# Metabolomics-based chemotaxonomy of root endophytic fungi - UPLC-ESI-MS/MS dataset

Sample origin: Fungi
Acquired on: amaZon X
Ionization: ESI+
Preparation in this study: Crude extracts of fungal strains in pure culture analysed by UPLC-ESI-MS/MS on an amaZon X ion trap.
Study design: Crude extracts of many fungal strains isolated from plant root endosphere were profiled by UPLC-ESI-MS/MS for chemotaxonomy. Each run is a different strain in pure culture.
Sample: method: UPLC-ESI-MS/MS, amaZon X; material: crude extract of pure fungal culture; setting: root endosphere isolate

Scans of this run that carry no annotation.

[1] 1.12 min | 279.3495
151.084 238
161.022 349
167.064 340
171.866 260
180.072 763
191.022 426
192.928 251
200.866 388
219.097 999
220.035 424
223.178 294
234.897 375
237.991 270
243.066 274
245.215 422
252.942 684
258.019 429
259.992 684
261.834 270
262.089 403
268.053 585
277.052 294

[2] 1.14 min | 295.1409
138.178 147
153.084 310
191.084 156
194.959 235
211.128 395
222.997 205
223.178 293
224.052 281
225.209 171
233.990 365
236.117 490
237.145 539
239.096 999
253.287 208
256.757 334
259.193 190
271.994 208
275.106 265
275.995 218
278.049 386
279.303 149
293.022 220

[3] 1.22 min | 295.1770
107.147 290
113.147 503
137.053 175
217.271 225
223.272 146
235.052 126
239.132 999
240.138 176
249.139 134
252.866 125
253.114 393
253.236 118
254.099 474
263.959 156
265.237 548
266.945 375
267.195 117
271.728 120
272.896 124
275.237 170
278.990 126
282.213 395

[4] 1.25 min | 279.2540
109.106 733
121.147 314
122.108 464
137.175 635
147.987 355
149.050 427
163.115 366
175.115 269
201.016 999
204.960 387
217.079 280
219.023 627
219.918 771
233.022 250
234.772 464
235.786 612
244.108 317
245.055 316
259.854 594
260.966 272
275.840 429
276.752 431

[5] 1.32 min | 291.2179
122.138 80
123.134 591
150.980 122
162.973 93
167.039 236
168.971 178
181.096 121
193.027 569
195.014 563
202.937 76
213.087 150
220.944 103
227.030 253
231.048 140
240.975 95
245.284 84
249.122 74
255.058 157
264.052 160
267.834 83
273.097 999
274.150 141

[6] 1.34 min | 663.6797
334.177 43
427.116 51
495.318 98
496.165 123
497.109 52
551.241 523
552.237 286
552.590 72
553.258 62
564.050 55
607.326 999
608.297 540
609.342 82
616.137 46
618.476 63
625.913 56
626.772 40
638.678 46
639.166 57
639.623 108
653.741 51
657.031 99

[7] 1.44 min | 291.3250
123.089 432
124.072 65
151.009 73
152.180 74
163.006 99
169.044 188
181.001 84
193.046 708
193.811 75
193.991 69
195.002 663
205.001 76
213.090 185
220.980 106
229.100 113
231.018 237
234.956 113
249.002 67
255.118 110
264.120 93
273.090 999
274.034 247

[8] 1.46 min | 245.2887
107.084 73
120.120 999
137.959 85
144.015 257
148.178 66
157.084 108
172.105 255
172.889 84
173.089 99
175.193 382
187.090 77
187.829 122
199.022 197
200.021 325
202.982 96
203.800 247
212.988 143
215.176 150
217.025 384
226.866 118
227.179 214
231.240 105

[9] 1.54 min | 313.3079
109.124 594
123.144 437
159.053 405
168.959 204
170.147 229
172.205 292
181.116 277
214.990 223
221.046 461
232.865 212
252.983 265
254.990 337
267.010 999
272.209 201
277.156 312
277.991 331
286.868 270
294.834 578
296.026 306
296.964 300
298.032 273
308.380 202

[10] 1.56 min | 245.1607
113.108 221
115.917 156
120.056 439
131.052 129
153.963 57
158.928 100
172.021 111
172.944 84
175.116 82
176.038 59
188.960 220
199.010 69
203.932 354
208.116 105
217.075 999
217.222 184
222.210 68
225.741 213
226.104 128
226.959 103
227.184 116
228.803 74

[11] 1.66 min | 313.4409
109.146 190
137.123 180
192.897 260
196.054 429
219.209 200
237.989 343
239.156 206
240.928 228
253.840 505
256.866 354
257.308 999
259.180 291
267.022 210
269.022 358
284.298 339
289.928 188
292.049 291
292.741 334
293.961 180
295.193 519
296.157 191
297.184 431

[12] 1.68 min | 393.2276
199.111 257
264.959 213
267.082 643
268.136 999
269.216 421
278.182 247
279.992 192
291.272 214
320.109 223
321.335 425
323.160 199
342.366 250
349.179 191
363.795 196
365.910 253
370.298 208
370.676 242
371.672 340
374.703 186
376.318 252
377.264 450
381.053 232

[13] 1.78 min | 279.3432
125.115 309
135.053 366
149.053 999
179.204 684
179.946 774
200.971 541
219.051 477
220.017 780
225.012 390
233.161 429
242.993 434
245.165 362
251.039 329
252.062 403
252.939 322
254.959 317
259.852 703
260.791 714
261.094 297
263.178 463
263.899 596
277.085 397

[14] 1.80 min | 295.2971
162.053 271
165.023 181
169.204 228
186.960 192
211.209 191
223.022 405
223.177 220
232.897 184
239.036 227
241.087 272
242.147 243
242.929 183
253.101 851
261.897 154
265.926 260
266.231 155
275.845 798
276.101 186
276.859 219
277.166 999
277.984 462
279.070 459

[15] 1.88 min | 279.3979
123.084 231
133.146 424
135.084 171
137.048 168
143.172 199
149.006 217
153.022 260
195.147 453
218.012 271
218.989 964
224.897 464
234.986 999
243.198 200
245.210 202
248.147 330
252.904 206
257.927 358
260.804 248
261.221 276
262.193 341
263.226 255
265.865 172

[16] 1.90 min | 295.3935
103.084 180
139.109 138
169.053 178
211.060 439
220.960 443
222.970 166
224.084 230
225.991 279
235.960 142
239.163 508
244.022 169
248.940 272
249.854 228
261.086 143
263.959 181
266.001 263
272.740 442
275.943 361
277.201 999
279.191 488
283.053 191
289.241 226

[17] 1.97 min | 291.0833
123.081 621
167.058 106
169.052 95
193.017 870
194.971 300
205.018 135
213.063 109
221.029 151
227.133 129
230.991 123
234.863 395
247.929 98
249.098 96
255.021 179
261.077 178
262.012 120
263.028 246
264.772 172
266.993 142
271.033 150
273.092 999
273.937 256

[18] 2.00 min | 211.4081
135.017 105
138.178 386
140.085 428
154.142 359
159.896 141
170.062 999
175.080 86
180.053 233
183.229 41
191.897 930
193.046 912
193.897 499
209.817 219

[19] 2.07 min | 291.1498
123.141 476
167.028 226
169.006 312
193.068 567
194.962 234
198.833 84
204.937 153
211.053 191
213.016 149
220.959 248
222.005 150
227.216 93
227.968 92
231.068 253
247.081 103
247.991 109
249.066 171
255.075 255
262.962 377
264.119 240
273.083 999
273.967 139

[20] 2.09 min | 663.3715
495.219 153
530.398 51
551.257 701
552.310 208
590.229 48
590.955 47
597.574 100
607.309 999
607.498 76
608.314 496
609.334 61
616.100 82
617.026 54
617.720 140
618.005 135
623.618 58
625.889 114
627.812 63
637.094 65
639.292 94
646.311 49
656.803 52

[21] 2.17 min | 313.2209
111.928 197
136.053 473
137.125 288
138.114 281
165.184 269
168.897 386
237.247 334
239.069 317
241.897 274
247.133 319
252.866 354
257.205 999
266.007 247
273.025 259
278.023 275
285.214 221
291.307 523
292.834 212
293.877 481
295.070 543
296.057 198
308.973 228

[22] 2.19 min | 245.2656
117.084 89
121.022 217
131.115 182
137.085 85
144.116 220
150.991 177
157.991 245
162.053 168
172.957 98
175.959 122
180.991 178
187.084 173
198.959 118
203.011 255
212.928 104
217.085 999
218.032 123
221.931 190
223.072 162
227.080 221
228.929 96
229.990 112

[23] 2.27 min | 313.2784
109.005 366
111.949 421
186.979 430
202.022 327
207.803 167
248.924 320
250.067 380
253.105 472
254.903 281
255.117 999
257.185 832
268.149 221
279.099 270
282.866 189
283.955 459
289.747 372
292.927 207
293.832 265
295.142 753
296.829 419
297.085 348
310.864 213

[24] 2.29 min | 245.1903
120.045 999
131.021 104
154.147 151
155.024 195
157.897 64
171.116 97
175.053 118
184.115 60
186.221 329
186.835 92
199.241 142
199.870 107
202.928 84
203.820 148
214.178 85
215.022 113
217.077 731
217.208 109
217.998 97
221.896 88
226.209 159
227.084 158

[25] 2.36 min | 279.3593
136.116 225
167.034 139
176.053 127
177.022 173
182.209 143
201.007 641
204.991 264
219.034 999
219.164 232
220.046 474
233.900 363
236.836 118
239.897 120
245.198 285
251.116 191
255.022 214
256.115 290
259.872 184
261.071 186
262.125 283
263.193 182
264.084 118

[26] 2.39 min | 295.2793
107.053 401
145.022 565
207.084 322
210.022 282
211.147 310
212.178 240
235.948 594
239.044 434
239.215 340
240.147 583
246.053 315
251.053 284
253.138 999
265.951 566
267.056 386
268.033 264
272.745 452
275.910 308
276.310 251
277.131 868
278.103 548
279.236 853

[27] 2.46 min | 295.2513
169.084 628
175.116 248
211.125 553
236.960 209
238.055 426
239.114 658
248.014 303
251.187 532
252.022 260
253.102 287
253.890 372
256.866 306
267.044 291
271.730 191
272.805 275
273.089 208
276.009 999
277.075 580
277.933 202
279.095 361
284.772 212
293.022 286

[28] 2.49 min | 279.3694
123.053 300
147.022 207
166.898 154
173.178 184
175.153 188
179.904 300
186.959 182
201.020 234
204.895 206
206.209 317
209.055 239
212.053 233
219.000 999
220.069 159
234.993 648
245.161 369
249.928 187
252.835 243
260.100 190
261.233 304
262.094 628
269.303 348

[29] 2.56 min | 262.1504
147.050 220
157.951 797
175.909 772
187.866 122
189.977 288
191.128 159
202.831 118
203.884 848
216.008 169
216.955 242
217.123 146
217.921 692
223.083 259
232.853 134
233.997 999
234.978 894
236.008 202
240.022 185
244.180 145
245.287 268
253.022 168
256.121 280

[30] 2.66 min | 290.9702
123.100 934
166.116 139
169.028 198
179.897 167
181.082 168
192.987 828
193.966 168
213.024 166
221.014 277
228.093 133
231.010 207
233.990 154
234.978 407
248.867 199
255.143 261
260.960 147
262.972 952
271.023 140
271.923 174
272.096 266
273.064 999
273.954 357

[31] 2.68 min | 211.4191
132.959 131
138.133 647
139.085 144
139.928 181
145.022 63
155.048 35
180.008 74
182.119 288
182.991 609
183.928 222
188.022 121
191.906 999
192.031 560
192.994 422
195.803 198

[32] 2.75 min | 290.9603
105.028 109
123.167 286
146.951 88
177.012 103
184.928 87
192.982 361
194.121 111
194.933 167
202.834 86
213.031 120
219.897 98
227.053 88
228.971 87
231.120 120
234.967 210
248.088 112
254.928 80
261.057 86
261.772 87
262.969 407
273.037 999
274.044 204

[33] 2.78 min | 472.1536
233.983 484
257.147 234
261.917 332
281.963 548
310.113 999
312.176 297
338.025 271
398.990 365
424.940 509
426.215 292
426.789 292
427.460 248
428.107 493
433.994 282
443.190 484
444.173 573
444.542 217
445.090 618
445.263 431
446.187 307
450.905 267
463.015 227

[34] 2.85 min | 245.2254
117.138 172
120.115 745
121.096 138
138.063 179
144.053 51
158.054 63
161.116 122
162.053 57
172.962 260
174.053 71
186.217 149
187.055 95
189.084 135
198.022 78
199.966 84
203.113 49
217.142 999
218.084 153
222.020 75
223.178 58
226.100 150
242.272 91

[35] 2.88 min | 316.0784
102.141 994
123.130 999
175.147 117
178.991 256
212.116 123
235.923 121
247.959 113
254.147 118
256.995 358
258.241 141
270.116 168
273.835 112
277.152 108
288.051 150
296.273 150
297.080 179
297.936 411
298.678 168
299.085 170
301.959 329
309.304 123
313.863 178

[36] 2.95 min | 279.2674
135.022 541
148.038 380
148.926 431
149.120 488
165.143 220
180.015 358
194.959 236
205.058 253
216.925 425
219.062 792
224.089 307
234.009 999
243.100 434
249.038 242
253.046 579
254.039 614
260.804 312
261.021 308
263.027 273
263.194 390
264.928 379
276.081 405

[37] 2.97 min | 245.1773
105.084 99
119.115 71
120.042 784
143.147 93
144.115 75
164.083 33
171.927 114
173.014 386
181.021 43
186.209 50
186.975 173
199.116 131
200.041 207
203.904 65
209.147 65
211.022 63
217.089 999
218.031 41
221.819 183
223.127 191
225.928 46
227.242 218

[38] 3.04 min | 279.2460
122.959 269
135.158 276
136.904 336
161.115 307
189.950 398
191.048 302
201.100 518
201.904 307
204.936 369
219.082 368
219.986 302
223.241 278
224.091 291
224.901 387
234.044 225
234.864 519
235.963 274
237.999 378
239.060 999
256.164 238
261.074 739
263.092 760

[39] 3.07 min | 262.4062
136.147 98
145.943 190
157.961 873
158.905 131
163.886 99
171.962 148
175.939 360
184.959 136
189.914 291
191.881 109
193.963 158
203.929 912
204.951 108
206.905 144
207.915 125
217.892 999
218.870 93
221.896 157
223.135 183
233.997 535
235.031 475
235.955 132

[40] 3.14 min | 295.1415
137.002 596
167.171 316
169.037 440
180.021 297
208.954 261
221.989 246
222.928 271
239.056 999
240.272 383
253.183 513
261.055 648
265.127 548
265.903 345
266.907 426
267.929 249
273.132 279
273.773 420
274.032 236
276.092 551
277.019 302
277.245 388
278.041 277

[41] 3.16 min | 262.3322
129.967 123
157.929 667
172.049 101
175.913 594
176.968 218
177.992 121
180.046 154
189.913 456
191.911 191
203.898 951
204.967 175
216.921 102
217.951 371
220.053 140
221.832 203
222.229 116
222.958 156
233.073 173
233.984 999
234.936 703
235.948 128
245.211 184

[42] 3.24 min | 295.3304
121.120 289
133.022 194
165.043 271
183.154 190
199.928 317
208.022 153
221.056 187
223.093 650
239.086 999
248.943 216
253.053 187
266.120 197
268.803 451
273.879 259
274.982 323
275.953 342
276.705 164
277.234 435
278.115 364
278.774 239
279.100 471
280.991 186

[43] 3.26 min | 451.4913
262.118 109
300.101 878
317.145 98
350.911 121
352.031 125
378.841 189
384.361 115
393.138 106
394.085 169
397.670 112
403.664 96
404.969 130
407.245 133
412.460 133
422.001 224
424.146 176
424.937 103
429.403 105
432.071 96
433.135 999
434.081 159
435.133 295

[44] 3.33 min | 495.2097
306.063 116
316.072 185
332.189 125
334.132 999
335.233 116
343.941 89
405.194 296
420.927 173
423.228 436
433.112 210
435.170 79
448.176 95
450.057 83
450.728 97
451.171 501
452.195 125
456.319 96
467.850 75
469.340 119
470.431 81
477.093 244
477.985 90

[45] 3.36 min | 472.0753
234.032 565
261.967 172
279.996 158
281.948 250
308.108 208
310.126 813
338.169 359
361.123 193
392.017 200
397.031 198
425.079 214
426.118 149
427.203 153
427.994 190
430.326 339
440.085 174
442.240 340
444.181 999
444.727 211
445.231 621
446.320 254
454.006 267

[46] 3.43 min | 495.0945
283.911 151
288.014 187
306.111 296
315.899 241
316.146 298
332.133 168
334.127 974
335.008 148
360.040 219
362.066 127
405.196 938
406.081 235
420.974 504
423.183 999
424.084 185
433.055 273
434.189 144
451.136 829
452.152 120
476.102 204
477.093 322
478.133 213

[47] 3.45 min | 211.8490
109.018 38
112.114 65
119.084 360
135.895 80
154.130 76
155.122 195
156.177 168
165.083 53
167.115 101
168.114 40
170.020 47
182.087 873
183.072 999
192.035 343
193.022 150
194.006 262
209.986 33

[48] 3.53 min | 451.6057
189.026 106
216.999 84
308.128 79
316.060 913
317.038 156
334.082 177
335.145 94
338.176 63
344.050 474
350.884 66
362.084 99
378.874 200
405.858 57
415.038 89
421.971 59
423.048 69
429.699 69
432.037 60
433.138 999
434.138 316
435.135 180
438.259 61

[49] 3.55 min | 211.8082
127.157 217
155.115 281
167.053 652
168.865 47
170.126 271
182.028 320
183.111 999
187.022 183
191.842 362
192.014 423
192.154 99
192.905 87
193.082 150
194.147 618
194.994 155
201.991 203

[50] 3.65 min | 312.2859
117.107 85
118.070 21
137.129 14
145.092 736
146.073 83
162.011 18
175.027 64
176.059 37
177.040 999
178.022 90
188.025 579
189.043 74
206.082 22
221.021 18
227.099 15
239.166 21
259.744 17
267.007 23
283.003 32
292.867 23
295.059 30
310.221 16

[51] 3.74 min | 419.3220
165.056 52
256.055 32
274.074 203
275.095 23
292.086 206
293.077 34
373.168 24
391.131 48
391.913 14
392.174 17
400.207 19
401.108 999
402.111 191
403.093 13

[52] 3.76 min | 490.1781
258.983 740
260.025 197
278.926 239
288.985 139
300.982 840
336.010 152
385.923 582
387.001 223
416.012 999
417.049 162
440.963 143
443.034 178
443.681 259
444.072 135
444.766 134
463.876 163
467.804 126
468.741 132
471.039 284
472.105 629
473.061 380
474.138 130

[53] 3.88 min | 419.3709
128.073 11
165.062 78
256.028 20
274.059 229
275.026 44
291.772 22
292.099 254
293.055 48
316.110 10
371.865 16
373.162 12
374.174 11
378.272 11
383.110 12
391.176 85
392.205 17
400.242 17
401.119 999
402.125 240
402.802 11

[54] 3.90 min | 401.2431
111.138 108
128.041 462
129.096 218
153.084 74
168.147 105
237.910 116
251.022 68
256.119 637
269.041 87
274.057 716
275.170 145
279.209 65
302.054 173
356.021 127
358.211 72
371.806 80
372.097 74
373.160 999
374.168 223
381.983 76
384.123 99
384.871 69

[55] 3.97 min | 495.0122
152.967 221
231.037 232
259.015 143
306.138 359
316.065 368
334.092 663
344.036 573
348.221 215
358.100 897
359.147 183
376.178 136
387.146 402
405.163 764
423.168 451
431.805 208
433.088 435
449.027 141
451.113 206
467.965 156
475.180 999
476.153 397
477.140 868

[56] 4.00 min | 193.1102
148.928 685
164.009 999
174.990 346
190.772 557

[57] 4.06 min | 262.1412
129.987 176
157.944 911
158.954 171
171.932 82
175.929 720
187.960 122
189.914 504
190.923 98
193.927 123
203.111 84
203.957 891
204.976 177
217.004 106
217.927 767
221.973 145
222.978 90
224.269 103
233.182 89
233.965 999
234.988 340
236.773 97
242.923 115

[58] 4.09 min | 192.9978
137.110 161
147.147 750
149.084 999
150.949 72
173.083 487

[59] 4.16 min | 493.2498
153.048 63
231.009 82
248.956 42
259.035 238
276.945 41
278.144 24
316.023 29
343.098 29
344.083 111
348.130 45
358.099 514
359.025 90
360.076 27
376.081 149
404.074 476
405.125 52
447.227 57
468.873 63
474.163 62
475.177 999
476.187 258
477.083 63

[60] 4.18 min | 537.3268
230.899 105
259.082 194
348.059 90
358.085 290
376.175 310
402.031 123
404.096 154
447.212 531
448.097 237
465.177 999
466.154 97
475.168 178
491.104 85
492.766 99
493.153 603
494.181 262
509.121 89
517.961 120
519.104 337
519.627 89
520.069 149
521.243 139

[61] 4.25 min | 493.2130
153.065 81
231.126 146
249.032 47
259.024 124
274.984 73
276.878 49
316.038 49
344.009 67
358.084 961
359.108 124
376.181 84
404.080 191
431.902 43
433.059 41
446.974 63
459.217 48
468.840 41
471.740 39
473.091 38
474.073 96
475.162 999
476.118 276

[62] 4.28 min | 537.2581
159.019 124
259.009 253
318.969 90
320.021 253
337.788 80
348.201 96
358.090 450
366.152 122
376.110 206
404.036 119
447.168 452
448.273 152
465.192 833
466.207 154
475.175 376
476.075 107
481.141 137
493.139 999
494.189 94
514.940 105
519.114 299
520.205 145

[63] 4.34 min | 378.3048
143.994 17
172.008 92
191.006 17
208.004 54
208.816 17
216.023 19
217.059 17
218.054 43
234.989 42
235.780 24
236.165 15
248.037 41
278.063 58
290.111 32
305.146 39
322.089 67
333.116 20
334.099 999
335.051 250
336.110 39
350.066 187
351.093 33
